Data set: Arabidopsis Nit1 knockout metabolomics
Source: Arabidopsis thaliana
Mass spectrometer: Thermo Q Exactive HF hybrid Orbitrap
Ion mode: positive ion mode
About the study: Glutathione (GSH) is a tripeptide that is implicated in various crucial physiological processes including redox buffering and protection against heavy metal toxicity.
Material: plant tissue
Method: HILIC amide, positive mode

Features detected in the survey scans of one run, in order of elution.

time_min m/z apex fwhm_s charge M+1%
5.39 303.105 2.7e6 4 1 15
5.39 518.325 2.3e6 2 1 30
5.39 298.150 1.9e6 4 1 12
5.39 99.055 1.5e6 3 - -
5.39 548.312 1.1e6 2 1 24
5.39 81.045 6.8e5 3 - -
5.40 129.102 2.3e6 20 - -
5.40 382.208 5.7e5 4 1 21
5.41 92.037 1.0e6 5 - -
5.42 88.076 4.8e6 2 - -
5.42 310.147 3.2e6 3 1 18
5.42 127.123 1.3e6 4 - -
5.42 845.301 5.9e5 4 1 46
5.43 118.065 2.0e6 1 - -
5.43 214.085 1.1e6 4 - -
5.43 528.180 1.0e6 3 1 26
5.43 366.128 7.5e5 3 - -
5.43 191.049 1.7e6 6 1 7
5.43 220.108 1.0e6 4 1 14
5.43 291.084 8.2e5 4 1 12
5.44 118.032 2.1e6 4 - -
5.44 275.110 9.6e5 4 1 9
5.44 305.117 8.6e5 3 1 10
5.44 376.161 7.0e5 5 - -
5.45 366.178 1.4e6 4 1 16
5.45 807.345 9.5e5 5 1 50
5.46 118.065 2.7e6 7 1 10
5.46 402.122 2.3e6 3 1 17
5.46 146.083 1.9e6 48 - -
5.46 240.069 1.9e6 3 1 11
5.46 357.104 1.6e6 4 - -
5.46 103.054 1.5e6 5 - -
5.46 478.247 1.2e6 2 1 23
5.46 390.213 1.1e6 2 1 19
5.46 494.188 5.9e5 2 - -
5.46 379.119 5.7e5 3 - -
5.46 104.107 2.8e6 10 - -
5.46 341.163 1.6e6 4 1 19
5.46 234.124 7.8e5 4 1 18
5.47 179.110 4.5e6 4 1 8
5.47 127.123 2.5e6 3 - -
5.47 270.155 1.8e6 5 1 10
5.47 253.128 1.3e6 4 1 14
5.47 556.239 7.9e5 5 1 34
5.48 279.120 2.0e6 5 - -
5.48 120.066 1.0e6 4 - -
5.48 126.066 1.0e6 4 - -
5.48 552.208 8.0e5 3 - -
5.48 531.128 7.9e5 5 1 26
5.48 72.081 6.4e5 4 - -
5.48 214.102 5.5e5 3 - -
5.49 414.162 6.2e5 4 - -
5.49 307.177 3.5e6 4 1 12
5.49 160.076 1.7e6 2 - -
5.49 458.239 7.4e5 3 - -
5.49 397.165 7.0e5 5 1 39
5.49 106.050 6.3e5 29 - -
5.50 91.054 2.2e6 5 - -
5.50 147.044 2.2e6 7 - -
5.50 130.065 1.8e6 4 1 10
5.50 441.100 1.0e6 3 - -
5.50 105.070 6.7e5 3 - -
5.51 176.056 5.2e6 3 1 7
5.51 96.081 2.8e6 3 - -
5.51 453.103 2.2e6 3 1 17
5.51 145.050 6.6e5 4 - -
5.52 436.076 9.0e5 3 - -
5.52 229.107 7.0e5 4 - -
5.52 321.108 3.9e6 3 1 16
5.52 175.039 3.1e6 7 1 10
5.52 89.526 3.0e6 6 - -
5.52 340.079 2.1e6 4 - -
5.52 89.528 1.9e6 6 - -
5.52 225.076 1.2e6 6 - -
5.52 394.076 1.1e6 3 - -
5.52 378.102 6.7e5 4 - -
5.53 698.193 5.1e6 6 1 33
5.53 148.079 3.4e6 3 1 8
5.53 74.071 3.2e6 2 - -
5.53 84.081 3.1e6 3 - -
5.53 310.132 1.4e6 3 - -
5.53 119.049 1.3e6 7 - -
5.53 395.131 1.2e6 3 1 20
5.55 647.272 1.5e6 3 1 56
5.55 191.143 9.9e5 3 - -
5.55 428.155 6.7e5 6 - -
5.55 457.207 5.3e5 4 - -
5.55 385.124 5.2e6 4 1 14
5.55 84.081 3.6e6 3 1 8
5.55 102.128 2.9e6 8 - -
5.55 406.171 1.5e6 3 1 22
5.55 116.071 1.2e6 14 - -
5.55 488.141 1.0e6 4 1 37
5.55 440.131 7.1e5 2 - -
5.55 466.293 6.2e5 2 1 17
5.55 467.202 5.7e5 4 1 40
5.56 703.149 5.2e6 5 1 33
5.56 74.071 4.8e6 3 - -
5.56 427.101 1.1e6 2 - -
5.56 94.759 8.2e5 5 - -
5.56 411.126 6.0e5 2 - -
5.58 235.100 8.2e5 3 - -
5.58 178.050 6.2e5 4 - -
5.58 129.102 2.3e6 13 - -
5.59 214.102 6.6e5 4 - -
5.60 130.098 2.3e6 4 1 7
5.62 287.110 1.7e6 3 1 13
5.62 229.107 8.5e5 3 1 8
5.62 69.290 7.5e5 4 - -
5.62 145.050 6.7e5 4 - -
5.63 102.128 2.7e6 5 - -
5.63 303.084 2.1e6 4 1 12
5.63 127.123 1.5e6 3 - -
5.64 368.192 2.6e6 3 1 14
5.64 577.169 7.4e5 5 1 36
5.64 389.121 6.8e5 3 1 21
5.64 190.098 1.2e6 4 1 12
5.64 556.239 1.0e6 4 1 28
5.65 104.107 1.7e6 5 - -
5.65 77.039 5.6e5 9 - -
5.67 466.293 3.6e6 4 - -
5.67 219.153 6.3e5 3 - -
5.68 118.086 1.0e6 3 1 7
5.68 268.104 8.3e5 3 - -
5.68 430.157 6.5e5 3 1 19
5.68 74.060 8.9e5 8 - -
5.69 467.297 9.4e5 4 - -
5.69 223.094 8.5e5 2 - -
5.69 511.158 8.4e5 3 1 24
5.69 115.087 6.6e5 3 - -
5.70 495.163 1.5e6 2 1 24
5.70 479.189 6.9e5 2 1 23
5.71 120.102 2.4e6 7 1 6
5.71 103.062 1.3e6 2 - -
5.71 92.037 7.3e5 4 - -
5.71 388.161 6.6e5 3 1 23
5.71 490.229 6.5e5 4 1 30
5.71 439.197 6.1e5 3 1 41
5.71 457.207 2.3e6 5 1 27
5.71 414.140 1.9e6 3 1 17
5.71 104.107 1.6e6 2 - -
5.71 84.044 1.4e6 20 - -
5.71 191.143 9.7e5 3 1 15
5.71 208.064 7.4e5 3 - -
5.71 516.180 5.8e5 3 1 28
5.71 436.223 5.3e5 2 - -
5.72 163.040 7.2e5 2 - -
5.73 114.066 7.1e5 3 - -
5.74 130.050 4.3e6 16 - -
5.74 147.076 1.9e6 3 - -
5.74 340.079 6.3e5 5 - -
5.74 616.086 3.4e6 2 1 21
5.74 118.065 2.1e6 6 - -
5.74 82.065 1.6e6 3 - -
5.74 294.101 1.2e6 2 1 5
5.74 309.083 1.1e6 2 1 6
5.74 504.157 9.7e5 2 1 24
5.74 454.229 8.5e5 3 - -
5.74 398.202 8.5e5 3 - -
5.74 81.022 8.0e5 3 - -
5.74 178.036 7.7e5 4 - -
5.74 85.524 7.0e5 3 - -
5.74 212.059 6.7e5 3 - -
5.74 291.072 6.1e5 2 - -
5.75 114.037 2.9e6 3 - -
5.75 163.040 2.2e6 3 1 8
5.75 422.061 1.8e6 2 1 14
5.75 87.026 1.1e6 3 - -
5.75 130.069 9.3e5 3 - -
5.75 160.076 9.1e5 6 1 7
5.75 456.114 5.9e5 2 - -
5.75 81.023 5.8e5 3 - -
5.75 209.154 5.7e5 5 - -
5.75 404.050 5.4e5 2 - -
5.75 439.088 5.4e5 2 - -
5.76 272.113 3.4e6 3 1 13
5.76 214.102 7.0e5 18 - -
5.77 113.071 1.5e6 3 - -
5.78 119.016 9.9e5 7 - -
5.78 119.053 6.9e5 1 - -
5.78 625.177 5.9e5 3 1 38
5.78 595.166 5.6e5 4 1 41
5.79 137.027 3.3e6 7 1 5
5.79 133.080 6.5e5 3 - -
5.80 387.126 2.6e6 3 1 13
5.80 366.176 2.5e6 3 1 18
5.80 401.141 2.2e6 2 - -
5.80 119.053 1.6e6 2 - -
5.80 181.035 1.4e6 3 1 8
5.80 235.119 7.2e5 2 - -
5.80 85.770 7.1e5 3 - -
5.81 573.488 3.4e6 2 1 41
5.81 404.155 3.0e6 3 1 19
5.81 575.504 2.8e6 2 1 38
5.81 381.044 2.3e6 3 1 14
5.81 365.070 2.1e6 3 1 14
5.81 225.076 1.7e6 3 1 12
5.81 850.545 1.5e6 2 1 42
5.81 852.559 1.2e6 2 1 42
5.81 631.277 1.1e6 3 1 42
